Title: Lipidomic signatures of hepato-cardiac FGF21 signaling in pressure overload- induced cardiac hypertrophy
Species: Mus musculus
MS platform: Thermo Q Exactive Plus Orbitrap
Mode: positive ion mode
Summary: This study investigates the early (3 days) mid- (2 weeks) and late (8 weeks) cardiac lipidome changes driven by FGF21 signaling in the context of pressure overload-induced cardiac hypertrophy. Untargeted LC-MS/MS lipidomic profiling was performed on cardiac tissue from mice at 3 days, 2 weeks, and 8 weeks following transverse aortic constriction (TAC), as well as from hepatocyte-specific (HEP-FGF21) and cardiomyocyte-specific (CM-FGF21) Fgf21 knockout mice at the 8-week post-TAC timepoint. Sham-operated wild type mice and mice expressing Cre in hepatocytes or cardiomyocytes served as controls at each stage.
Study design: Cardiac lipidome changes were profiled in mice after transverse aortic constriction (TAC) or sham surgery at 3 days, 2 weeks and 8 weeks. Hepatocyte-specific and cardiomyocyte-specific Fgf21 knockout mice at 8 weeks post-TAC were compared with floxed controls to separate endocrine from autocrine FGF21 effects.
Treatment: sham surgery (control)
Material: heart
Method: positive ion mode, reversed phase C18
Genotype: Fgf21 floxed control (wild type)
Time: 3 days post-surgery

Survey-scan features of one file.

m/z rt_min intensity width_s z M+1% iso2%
582.2066 1.85 3.0e5 5 - - -
566.3455 1.85 2.4e5 14 1 29 -
371.1006 1.85 2.4e5 5 - - -
384.2814 1.85 1.7e5 4 - - -
256.2630 1.85 1.3e5 8 - - -
700.4541 1.85 7.5e4 8 - - -
261.2283 1.87 1.9e5 77 - - -
504.3061 1.89 4.6e5 6 1 22 -
496.4206 1.89 2.4e5 6 - - -
386.1647 1.89 1.5e5 4 - - -
472.3996 1.89 1.4e5 7 1 28 -
642.5151 1.89 1.3e5 5 - - -
526.2875 1.89 1.2e5 5 - - -
462.4410 1.89 8.2e4 11 - - -
464.3131 1.89 7.8e4 6 - - -
440.4096 1.90 5.6e5 5 1 29 -
400.3782 1.90 2.7e5 5 1 27 -
396.3836 1.90 1.5e5 9 - - -
650.4030 1.90 1.2e5 5 - - -
828.6050 1.90 9.4e4 3 - - -
370.3678 1.93 6.4e5 5 1 26 -
598.4894 1.93 1.6e5 4 - - -
854.5549 1.93 9.4e4 21 - - -
452.3948 1.94 2.2e5 6 1 24 -
784.5788 1.95 1.4e5 5 1 46 -
282.2790 1.97 7.5e5 5 1 19 -
767.5578 1.97 3.9e5 4 1 50 -
298.3467 1.97 1.3e5 7 - - -
740.5528 1.98 2.7e5 5 1 38 -
674.4400 1.98 2.1e5 5 1 38 -
554.4635 1.98 1.4e5 5 - - -
483.2246 1.98 1.2e5 7 - - -
626.4846 1.98 1.2e5 4 - - -
691.5307 2.01 1.6e6 4 1 38 -
415.2370 2.01 7.7e5 6 1 22 -
727.6014 2.01 6.9e5 5 1 41 -
713.5858 2.01 6.7e5 4 1 37 -
353.2663 2.01 5.6e5 5 1 20 -
399.2592 2.01 5.1e5 6 1 25 13
313.2736 2.01 4.5e5 5 - - -
331.2844 2.01 4.5e5 5 - - -
745.5147 2.01 4.4e5 4 1 36 -
686.5741 2.01 1.8e5 4 - - -
650.4399 2.01 1.6e5 6 1 32 -
726.6048 2.01 1.6e5 4 - - -
425.2225 2.01 1.5e5 6 - - -
714.6061 2.01 1.5e5 4 - - -
726.4713 2.01 1.4e5 4 - - -
437.1938 2.01 1.3e5 5 - - -
229.2274 2.01 1.3e5 7 - - -
686.4401 2.01 1.3e5 4 - - -
408.3685 2.01 1.2e5 6 - - -
348.3108 2.01 1.2e5 4 - - -
852.5393 2.01 1.2e5 7 1 58 -
444.4050 2.01 1.1e5 5 - - -
870.5498 2.01 8.8e4 8 - - -
533.2805 2.03 1.1e5 4 - - -
696.5266 2.04 3.9e5 4 1 34 -
582.4583 2.04 2.7e5 4 - - -
508.3768 2.04 1.3e5 5 1 27 -
306.1908 2.04 9.4e4 192 - - -
431.3846 2.07 1.4e5 5 - - -
510.4370 2.07 1.3e5 7 - - -
652.5002 2.08 4.3e5 4 1 34 -
584.3952 2.08 2.3e5 5 1 35 -
538.4318 2.10 3.7e5 4 1 29 -
546.3713 2.10 3.5e5 4 1 31 -
560.3869 2.10 2.5e5 4 - - -
459.2656 2.10 1.4e5 4 - - -
504.3245 2.10 7.8e4 4 - - -
850.5422 2.11 1.1e5 7 2 102 -
604.1293 2.11 1.0e5 8 - - -
488.4100 2.11 9.9e4 6 1 32 -
804.8356 2.13 7.4e4 6 3 139 -
608.4728 2.14 4.2e5 5 1 34 -
510.3915 2.14 2.6e5 7 1 26 -
466.4094 2.14 1.3e5 5 - - -
698.3397 2.14 8.3e4 4 - - -
740.3866 2.14 7.5e4 4 - - -
494.4044 2.16 4.0e5 4 1 25 -
522.4359 2.16 1.6e5 4 - - -
560.3688 2.16 1.2e5 7 1 30 -
488.3106 2.17 1.4e5 5 - - -
466.3287 2.19 1.4e6 6 1 25 3
442.3881 2.19 4.3e5 9 1 28 -
195.1228 2.19 1.7e5 15 - - -
738.4702 2.19 1.5e5 6 - - -
564.4471 2.20 3.2e5 5 1 29 -
540.3473 2.20 1.0e5 9 1 48 -
450.3785 2.21 3.5e5 5 1 25 -
478.4104 2.21 2.3e5 5 1 27 -
384.3834 2.21 2.2e5 5 1 27 -
455.3342 2.21 1.3e5 4 - - -
422.3842 2.23 7.5e4 8 - - -
433.2854 2.24 1.9e5 5 1 25 -
228.1958 2.25 2.3e5 6 1 14 -
431.3850 2.25 2.1e5 5 1 24 -
244.1907 2.25 9.4e4 6 - - -
445.4003 2.25 8.8e4 5 - - -
520.4218 2.26 2.1e5 4 1 27 -
326.3056 2.26 8.9e4 4 - - -
548.4531 2.26 8.4e4 4 - - -
468.3454 2.28 7.4e4 6 - - -
406.3529 2.29 1.4e5 4 - - -
434.3843 2.29 1.1e5 4 - - -
476.3950 2.33 1.7e5 4 1 28 -
623.5730 2.33 1.6e5 5 1 41 -
504.4263 2.33 1.1e5 5 - - -
484.4365 2.37 1.3e5 5 1 29 -
695.5577 2.39 1.1e5 5 - - -
432.3687 2.40 1.2e5 6 - - -
452.3867 2.42 8.3e4 5 - - -
195.1229 2.44 1.6e5 15 - - -
930.4275 2.48 1.1e5 4 1 66 -
885.3690 2.48 1.0e5 4 1 58 -
902.3958 2.48 8.6e4 4 1 55 -
503.8586 2.48 8.4e4 5 2 65 -
328.3212 2.49 6.3e5 4 1 21 -
525.8721 2.49 2.1e5 5 2 68 -
544.3926 2.49 1.5e5 4 1 30 -
558.4083 2.49 8.8e4 4 - - -
321.1477 2.51 1.0e5 3 - - -
335.1628 2.51 9.9e4 3 - - -
513.8434 2.51 7.6e4 7 - - -
340.3937 2.52 1.3e5 6 1 23 -
695.5579 2.56 8.6e4 4 - - -
450.3793 2.57 1.4e5 5 - - -
455.3346 2.59 3.9e5 5 1 22 -
478.4106 2.59 3.5e5 5 1 28 -
415.3419 2.59 1.8e5 5 1 26 -
492.4262 2.59 1.4e5 5 1 28 -
310.3102 2.59 9.2e4 5 - - -
284.2946 2.60 2.4e5 5 1 18 -
574.3850 2.60 1.5e5 6 1 28 -
512.3952 2.61 9.8e4 5 - - -
454.4257 2.62 1.7e5 5 1 29 -
456.4049 2.64 1.1e6 8 1 30 4
466.3681 2.64 8.3e5 5 1 31 5
578.4185 2.65 1.7e5 7 1 30 -
525.8718 2.65 1.0e5 5 2 59 -
239.2248 2.65 9.2e4 49 - - -
225.2091 2.66 1.9e5 50 - - -
211.1936 2.66 1.6e5 50 - - -
628.1957 2.69 5.6e5 4 1 49 31
458.4722 2.69 3.8e5 6 1 35 -
482.4206 2.69 3.1e5 9 1 31 -
656.2267 2.69 1.8e5 4 1 51 28
598.4109 2.73 2.5e5 5 1 39 -
468.4414 2.76 2.2e5 5 1 33 -
778.5025 2.77 9.0e4 7 1 50 -
195.1228 2.84 1.6e5 18 - - -
458.4205 2.88 1.0e5 8 - - -
450.4306 2.89 1.0e6 5 1 34 -
453.2537 2.92 1.9e5 7 - - -
229.2273 2.92 1.6e5 9 - - -
468.4412 2.92 1.6e5 6 - - -
754.5023 2.92 1.5e5 6 - - -
358.3677 2.92 7.5e4 186 - - -
557.4438 2.93 1.6e6 5 - - -
359.3154 2.93 1.2e6 6 1 22 -
341.3047 2.93 9.5e5 6 1 20 -
746.5962 2.93 8.4e5 5 - - -
443.2681 2.93 8.4e5 7 1 24 -
769.6481 2.93 8.2e5 6 1 41 10
801.5769 2.93 7.7e5 6 1 45 10
175.9546 2.93 6.5e5 5 - - -
376.3421 2.93 4.7e5 6 1 21 -
742.6370 2.93 4.5e5 5 1 43 -
838.5600 2.93 4.5e5 6 1 49 -
194.1175 2.93 4.4e5 282 - - -
770.5359 2.93 4.4e5 5 1 50 -
185.9834 2.93 4.3e5 9 - - -
174.9567 2.93 3.8e5 5 - - -
818.5669 2.93 3.7e5 5 - - -
427.2906 2.93 3.7e5 7 1 21 -
437.1936 2.93 3.1e5 6 1 23 -
365.3235 2.93 3.0e5 5 - - -
763.5662 2.93 2.7e5 5 1 47 -
184.9856 2.93 2.6e5 7 - - -
460.2582 2.93 2.0e5 5 - - -
791.5475 2.93 2.0e5 5 - - -
202.9735 2.93 1.8e5 5 - - -
201.9757 2.93 1.7e5 5 - - -
785.5997 2.93 1.5e5 5 1 77 -
836.5445 2.93 1.5e5 12 1 43 -
741.5826 2.93 1.5e5 6 - - -
463.3374 2.93 1.2e5 6 - - -
880.5705 2.93 1.1e5 7 - - -
788.5440 2.93 1.0e5 6 - - -
790.5604 2.93 9.2e4 6 - - -
186.9809 2.93 9.2e4 7 - - -
814.5600 2.93 8.4e4 7 - - -
274.1645 2.93 7.8e4 233 - - -
382.3311 2.93 7.7e4 8 - - -
870.5493 2.93 7.6e4 11 1 63 -
768.6514 2.96 2.0e5 6 - - -
195.1227 2.96 1.7e5 13 - - -
290.2685 2.96 1.3e5 151 - - -
783.6638 2.98 7.6e5 7 1 46 10
782.6674 2.98 1.8e5 7 - - -
846.5660 2.98 1.5e5 13 1 64 -
844.5493 2.98 1.4e5 11 1 47 -
511.2561 2.99 1.2e5 8 - - -
336.3255 3.00 9.4e4 8 - - -
436.3420 3.04 1.8e6 4 1 28 -
478.3891 3.04 1.3e6 4 1 31 -
450.3576 3.04 1.1e6 4 1 28 -
492.4047 3.04 9.6e5 4 1 31 -
413.2661 3.04 5.2e5 4 1 29 -
464.3734 3.04 2.9e5 4 1 26 -
539.4424 3.08 1.2e5 4 - - -
394.3678 3.09 3.5e5 4 1 26 -
416.3732 3.11 2.6e5 6 1 25 -
566.4179 3.11 8.9e4 6 - - -
371.3152 3.13 4.4e5 5 1 24 -
430.3889 3.13 1.7e5 6 1 26 -
766.5021 3.13 9.1e4 5 1 52 -
538.4230 3.13 7.6e4 8 - - -
470.4193 3.14 1.8e5 10 1 31 -
483.4148 3.15 8.5e4 3 - - -
494.3599 3.17 2.7e5 6 1 28 -
489.8702 3.17 9.1e4 4 2 87 -
486.3553 3.18 1.5e5 142 1 24 27
195.1225 3.18 1.5e5 4 - - -
344.2427 3.18 8.5e4 205 - - -
667.4600 3.19 1.7e5 5 2 79 -
479.3722 3.21 1.2e5 5 - - -
679.3637 3.22 2.1e6 4 1 38 9
665.3481 3.22 1.2e6 4 - - -
694.3994 3.22 1.2e6 4 1 41 -
643.2920 3.22 5.7e5 4 1 35 -
736.4093 3.22 4.1e5 4 1 42 -
736.4453 3.22 3.5e5 4 - - -
652.3524 3.22 2.0e5 4 - - -
175.1229 3.22 1.2e5 278 - - -
858.5269 3.22 1.1e5 3 - - -
385.2731 3.22 7.5e4 4 - - -
354.3360 3.24 8.3e4 4 - - -
693.5776 3.25 1.4e5 4 - - -
496.3759 3.25 7.9e4 5 - - -
822.5648 3.27 2.7e5 5 1 52 -
486.5032 3.28 4.6e5 6 1 36 -
820.5491 3.28 3.2e5 6 1 46 -
458.4204 3.29 6.0e5 4 1 29 -
756.6197 3.31 2.6e5 4 - - -
844.6723 3.31 9.1e4 4 - - -
560.4231 3.32 2.5e5 3 1 28 -
490.4254 3.32 2.3e5 6 1 30 -
574.4388 3.32 1.2e5 3 - - -
411.3441 3.32 1.1e5 4 - - -
526.4106 3.32 1.1e5 3 - - -
473.3177 3.32 9.5e4 3 - - -
667.4607 3.32 8.8e4 5 2 88 -
662.4101 3.34 1.4e5 4 - - -
312.3255 3.34 1.0e5 3 - - -
676.4258 3.34 9.2e4 3 - - -
651.6033 3.34 9.1e4 4 1 40 -
290.2836 3.34 9.0e4 4 - - -
463.3778 3.35 8.8e4 4 - - -
881.5890 3.35 8.5e4 4 1 64 -
1022.7715 3.35 8.4e4 6 1 66 -
759.5649 3.36 1.1e6 5 1 43 29
550.4831 3.36 1.3e5 5 - - -
450.3939 3.36 9.7e4 4 - - -
978.7455 3.39 9.8e4 7 1 54 -
512.4677 3.40 8.0e4 4 - - -
576.4188 3.41 1.3e5 3 - - -
712.5939 3.43 4.1e5 3 1 40 -
800.6462 3.43 1.3e5 4 - - -
934.7194 3.43 1.0e5 8 1 61 -
546.4080 3.44 2.9e5 3 1 32 -
225.2090 3.44 2.4e5 102 1 13 34
584.4527 3.44 1.6e5 3 1 36 -
560.4235 3.44 1.5e5 3 - - -
504.3605 3.44 9.8e4 3 - - -
368.4247 3.47 1.2e6 6 1 28 3
822.5649 3.47 6.5e5 10 1 49 12
458.4205 3.47 2.8e5 4 1 26 -
239.2246 3.47 1.1e5 102 - - -
804.5538 3.47 7.4e4 10 1 49 -
820.5492 3.48 7.5e5 6 1 50 -
890.6935 3.48 1.0e5 6 1 53 -
838.5597 3.50 4.2e5 9 1 49 14
851.6219 3.51 1.1e5 6 1 49 -
846.6669 3.51 9.3e4 6 1 46 -
749.5462 3.51 8.4e4 5 1 45 -
385.2734 3.52 2.0e6 5 1 27 -
884.5439 3.52 1.5e6 5 1 56 17
889.4992 3.52 5.5e5 5 1 56 16
912.5753 3.52 2.9e5 4 1 57 -
867.5174 3.52 2.8e5 4 1 52 -
911.4811 3.52 1.8e5 5 1 48 -
926.5909 3.52 1.7e5 4 1 55 -
968.6376 3.52 1.5e5 4 1 61 -
954.6219 3.52 1.3e5 4 1 63 -
849.5067 3.52 1.0e5 4 1 63 -
580.4339 3.53 8.3e5 6 1 31 5
702.2140 3.53 6.7e5 4 1 51 37
774.5647 3.53 1.7e5 7 1 56 -
195.1227 3.53 1.5e5 14 - - -
866.5912 3.53 1.1e5 11 1 55 -
807.5956 3.53 7.9e4 5 - - -
497.4674 3.55 1.7e6 4 1 33 -
410.3625 3.55 1.2e6 4 1 24 -
511.4833 3.55 8.8e5 4 1 33 -
455.4205 3.55 6.4e5 4 1 28 -
469.4362 3.55 3.6e5 4 - - -
606.4494 3.55 2.3e5 7 1 30 -
756.6193 3.55 1.6e5 4 1 52 -
154.1225 3.55 1.3e5 4 - - -
483.4519 3.55 1.3e5 4 - - -
759.5644 3.55 1.0e5 4 - - -
790.5594 3.55 9.1e4 11 1 44 -
668.5674 3.57 5.8e5 5 1 39 -
312.3256 3.57 1.1e5 4 - - -
484.4361 3.58 3.5e5 9 1 32 -
195.1228 3.58 1.5e5 32 - - -
510.4520 3.60 1.3e5 9 1 37 -
705.5780 3.60 1.2e5 4 - - -
806.5339 3.60 1.0e5 6 1 43 -
772.5489 3.61 1.2e5 8 1 39 -
762.5072 3.62 1.2e5 5 1 49 -
464.3736 3.62 7.5e4 22 - - -
778.5023 3.63 1.5e5 6 1 51 -
798.5654 3.64 1.4e5 6 1 47 -
478.4258 3.64 1.3e5 4 1 31 -
796.5491 3.64 1.1e5 6 1 56 -
675.6767 3.70 1.8e5 4 - - -
860.5440 3.70 1.8e5 5 1 48 -
361.2733 3.70 1.3e5 5 - - -
712.5937 3.72 2.2e5 5 1 42 -
788.5235 3.72 9.2e4 11 1 44 -
410.3180 3.73 1.7e5 5 1 34 -
624.5417 3.74 7.7e5 4 1 35 8
804.5187 3.74 9.4e4 9 1 53 -
848.5811 3.75 8.6e4 7 1 42 -
886.5605 3.77 2.5e5 5 1 48 16
387.2894 3.77 1.7e5 5 1 29 -
891.5158 3.77 9.5e4 5 1 55 -
167.1179 3.78 1.1e5 210 - - -
473.2649 3.79 1.8e5 53 1 32 -
806.5701 3.79 1.3e5 68 1 52 -
784.5287 3.79 8.6e4 7 1 54 -
378.2482 3.81 1.0e5 138 - - -
420.2590 3.81 7.8e4 202 - - -
836.5448 3.82 1.3e6 5 1 48 -
337.2733 3.82 1.1e6 5 1 22 -
385.2739 3.82 9.3e5 5 1 29 -
841.5002 3.82 5.8e5 5 1 48 12
864.5760 3.82 3.2e5 5 1 53 -
819.5185 3.82 2.6e5 5 1 44 -
878.5917 3.82 1.8e5 5 1 59 -
863.4820 3.82 1.8e5 5 1 46 -
920.6386 3.82 1.3e5 5 1 61 -
801.5078 3.82 1.2e5 5 1 48 -
906.6230 3.82 1.1e5 5 1 51 -
772.6309 3.82 8.2e4 3 - - -
176.1393 3.85 8.2e4 83 - - -
521.4321 3.87 1.8e5 4 1 33 -
511.4841 3.87 1.2e5 4 - - -
808.5500 3.87 1.1e5 5 - - -
424.3786 3.87 1.0e5 4 - - -
826.5393 3.88 1.0e6 7 1 51 14
665.5108 3.88 1.3e5 6 1 44 -
593.4896 3.88 7.6e4 4 - - -
668.5680 3.90 2.3e5 5 1 34 -
580.5156 3.95 9.2e5 4 1 34 -
488.8819 3.97 9.4e4 4 2 49 -
590.4998 3.97 8.0e4 7 - - -
211.1934 4.00 2.1e5 101 - - -
762.5076 4.00 1.0e5 7 1 45 -
962.7410 4.02 1.1e6 5 1 62 20
361.2734 4.02 8.3e4 5 - - -
812.5444 4.02 8.1e4 5 1 50 64
321.5848 4.04 4.3e5 5 3 64 -
838.5600 4.04 1.6e5 12 1 57 26
594.4498 4.04 1.4e5 8 1 35 -
618.4737 4.05 8.1e4 4 - - -
886.5599 4.06 7.8e4 6 1 71 -
344.2944 4.08 5.6e5 4 1 25 -
784.4917 4.08 3.5e5 5 1 43 12
385.2736 4.08 1.2e5 6 - - -
498.4523 4.08 7.7e4 12 - - -
856.5130 4.09 1.3e5 9 1 54 -
387.2891 4.09 1.1e5 7 - - -
336.2597 4.12 8.1e5 5 3 62 -
446.3110 4.12 8.6e4 138 - - -
848.5806 4.13 1.0e5 9 1 55 -
624.5413 4.14 2.2e5 5 1 31 -
801.5528 4.14 1.2e5 4 - - -
612.1638 4.14 9.3e4 8 - - -
829.5842 4.14 7.5e4 4 - - -
470.4722 4.15 1.1e5 5 - - -
337.2731 4.16 8.1e5 6 1 22 -
771.5178 4.16 1.1e5 6 1 49 -
816.5757 4.16 8.6e4 6 1 43 -
882.5286 4.18 3.8e5 10 1 56 16
788.5442 4.18 3.1e5 6 1 44 -
793.4999 4.18 2.1e5 6 1 44 -
815.4817 4.18 7.7e4 5 - - -
